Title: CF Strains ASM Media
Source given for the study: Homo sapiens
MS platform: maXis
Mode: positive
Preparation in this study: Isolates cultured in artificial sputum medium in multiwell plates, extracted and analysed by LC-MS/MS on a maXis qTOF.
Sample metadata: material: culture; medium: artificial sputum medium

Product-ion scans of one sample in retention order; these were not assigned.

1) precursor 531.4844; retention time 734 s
[
531.4860,100.0
438.2548,14.9
528.5397,14.9
162.0495,14.7
294.1704,14.5
485.3178,11.8
297.1989,11.3
87.0430,11.1
153.0875,10.9
198.8767,10.6
270.9718,10.4
418.2595,10.4
361.2410,10.2
371.3186,10.2
529.3633,10.2
162.9998,10.0
208.8897,10.0
222.1635,10.0
]

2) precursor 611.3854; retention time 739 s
[
609.3368,100.0
611.3943,43.9
264.2671,21.3
169.1939,18.1
87.0424,17.5
117.0929,17.5
115.0818,17.2
233.1882,17.2
256.1569,17.2
244.1571,17.0
609.4130,16.4
203.1303,15.1
489.4862,14.8
576.9809,14.6
262.1730,14.3
609.6074,14.3
593.5632,12.9
608.6033,12.7
]

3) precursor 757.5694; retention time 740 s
[
184.0728,100.0
757.5699,88.4
359.0264,28.8
195.0020,19.8
415.1109,19.2
155.1060,18.9
369.1233,18.6
149.0465,18.4
112.9594,17.8
415.0457,17.8
296.8599,17.5
618.5095,17.5
358.9703,17.2
405.2675,16.9
687.6051,16.7
203.1293,16.4
346.1683,16.4
222.0836,16.1
]

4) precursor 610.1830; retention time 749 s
[
355.0688,100.0
299.0603,61.2
285.0085,52.0
239.0959,47.7
356.0701,37.1
266.9991,30.7
400.9861,27.9
281.0527,27.0
344.9770,24.6
241.0886,22.0
286.0111,13.9
264.2713,13.7
418.9905,13.7
415.0357,13.6
306.0916,13.4
168.0565,13.0
223.0885,12.5
298.9865,12.5
]

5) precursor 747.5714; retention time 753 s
[
747.5724,100.0
745.5594,37.3
635.4377,17.2
305.2544,17.0
192.9890,14.9
213.0994,14.2
560.4960,13.5
743.5223,12.8
686.4241,12.6
689.5003,12.6
241.0641,12.4
631.8988,12.4
744.5319,12.4
131.0342,12.1
170.0562,11.9
611.6365,11.9
688.6152,11.9
633.4088,11.2
]

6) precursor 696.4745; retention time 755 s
[
560.5018,100.0
561.5040,38.1
693.4912,17.8
694.6259,16.2
111.1245,12.3
676.5542,12.1
312.2892,11.9
216.2741,11.0
581.3827,10.9
577.5005,10.3
694.7195,10.1
601.5269,9.8
541.5083,9.4
440.2710,9.3
325.1960,8.9
464.4866,8.9
529.0222,8.9
534.5643,8.7
]

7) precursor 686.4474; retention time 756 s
[
560.5004,100.0
561.5006,29.4
562.5060,17.1
684.5494,13.9
264.2373,13.3
223.0570,10.4
297.9703,10.2
517.2377,10.1
556.1400,10.1
340.3087,9.9
225.0914,9.6
365.2947,9.6
560.5881,9.4
568.8738,9.4
281.2571,9.3
426.2736,9.1
666.6268,8.9
175.1329,8.8
]

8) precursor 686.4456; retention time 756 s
[
560.5002,100.0
561.5040,30.5
228.1378,17.5
195.0630,15.9
532.2186,14.8
684.4553,13.8
139.0726,13.6
686.4409,13.4
684.5978,12.5
211.2089,12.3
113.1305,12.1
450.5453,12.1
547.4539,12.1
481.4543,11.9
239.0508,11.3
242.3004,11.3
387.4165,11.3
332.2131,11.1
]

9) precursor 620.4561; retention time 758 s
[
560.4978,100.0
561.5023,59.8
264.2711,52.7
540.0002,50.9
618.5944,41.9
282.2729,37.6
562.5019,37.6
617.2527,24.4
240.2435,23.3
456.2074,22.9
317.0136,21.5
263.2522,20.4
336.9427,20.4
493.1739,20.1
367.0629,19.7
309.2714,19.4
458.0222,19.0
252.2679,18.3
]

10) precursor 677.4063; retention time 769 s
[
677.4063,100.0
551.3275,76.2
607.3910,60.9
495.2685,48.3
663.4586,36.8
537.4003,26.8
538.3892,23.0
552.3289,18.6
439.2162,16.3
487.3292,13.8
264.2718,13.0
616.5866,13.0
552.4561,12.5
577.5253,12.3
369.3402,12.1
539.3989,12.1
560.4869,11.7
496.2806,11.5
]

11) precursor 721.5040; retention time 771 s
[
685.4330,100.0
551.3235,24.0
577.5115,21.7
578.5275,16.5
664.4511,16.5
718.5489,15.3
663.4479,14.9
160.1090,14.4
495.2617,14.0
607.3970,14.0
713.9578,11.7
679.5085,11.5
685.5349,11.4
130.0664,10.8
239.2339,10.8
719.5605,10.8
87.0298,10.7
665.4718,10.7
]

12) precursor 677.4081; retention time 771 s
[
551.3260,100.0
607.3887,80.0
495.2632,75.7
663.4541,64.2
552.3282,34.0
664.4536,25.9
439.2032,18.4
677.4088,17.3
608.3975,9.6
496.2666,8.4
537.3860,6.9
107.0921,6.4
383.1469,6.4
384.1359,6.4
675.4314,6.3
264.2692,6.2
317.1551,6.1
493.9687,6.1
]

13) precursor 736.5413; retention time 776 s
[
184.0732,100.0
200.1258,35.9
693.4044,30.2
112.0736,28.6
495.2757,28.2
120.9661,27.8
733.9886,27.8
607.3887,26.5
663.4637,25.3
551.3978,24.9
670.6038,24.5
447.2805,23.7
733.5363,23.7
233.1821,22.9
607.4644,22.9
185.0879,21.2
239.0497,21.2
589.4141,21.2
]

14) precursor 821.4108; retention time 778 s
[
685.4341,100.0
686.4325,39.9
687.4410,28.4
156.1368,25.4
158.1532,21.0
685.2988,18.9
155.1057,16.5
158.1923,15.2
686.5148,15.2
162.1302,14.7
617.5172,14.3
153.1216,14.1
638.0844,12.8
215.1731,12.4
497.2614,12.4
151.0795,11.9
252.9852,11.9
493.1166,11.7
]

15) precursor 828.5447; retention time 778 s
[
166.0968,100.0
165.1125,28.8
167.0955,27.7
124.0846,21.2
630.6195,15.3
45.9777,12.5
165.1434,12.3
167.0520,12.0
258.1683,11.5
264.2757,11.5
119.9951,10.8
170.1182,10.4
162.1006,10.1
685.5017,10.1
164.1665,9.9
416.0393,9.2
242.2876,9.0
148.0915,8.8
]

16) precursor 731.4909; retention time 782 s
[
687.4421,100.0
686.4401,90.6
688.4434,26.0
685.4317,19.0
184.0738,9.8
617.5096,9.7
727.4505,8.1
689.4375,7.9
607.3890,6.9
704.4512,6.5
688.1769,6.1
152.8931,6.0
115.0797,6.0
660.5936,5.5
590.5103,5.4
461.9963,5.3
177.1140,5.3
589.5109,5.0
]

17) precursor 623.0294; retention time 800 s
[
540.0027,100.0
623.0290,88.4
393.9647,53.4
477.9919,51.8
264.2671,40.2
620.6060,32.9
119.9516,30.9
478.9810,27.7
479.2447,27.7
415.9679,25.7
426.7041,24.9
604.6113,24.9
349.9948,24.5
274.8002,24.1
335.9402,24.1
413.9750,24.1
418.7467,24.1
182.1142,23.7
]

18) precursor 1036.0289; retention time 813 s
[
943.9929,100.0
115.0391,31.9
773.8616,27.7
853.6567,21.2
683.9723,20.5
534.2924,20.3
378.9525,19.8
753.6402,17.5
822.7815,17.5
413.2731,16.1
849.1556,15.6
898.0041,14.5
118.0952,14.2
179.1061,14.2
484.3188,12.6
867.3188,12.4
484.8921,12.1
757.0875,11.9
]

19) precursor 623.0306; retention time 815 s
[
540.0036,100.0
623.0286,54.3
477.9904,37.7
455.9888,22.0
393.9664,17.8
541.0046,17.5
475.9901,14.8
413.9704,12.8
558.0206,12.4
289.9428,11.5
351.9529,11.1
287.9466,9.7
331.9544,8.6
274.9284,8.5
207.9564,8.2
329.9536,8.0
269.9367,7.9
516.7529,7.9
]

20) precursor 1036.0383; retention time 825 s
[
943.9905,100.0
115.0394,24.8
353.9179,14.4
734.1605,14.4
224.0544,13.8
945.0007,12.3
644.0686,11.9
414.2962,11.4
413.2679,11.2
488.3652,10.8
870.9759,10.8
359.3574,10.3
922.0089,9.7
692.9540,9.5
923.7833,9.1
684.7369,9.0
243.8216,8.8
756.6666,8.8
]
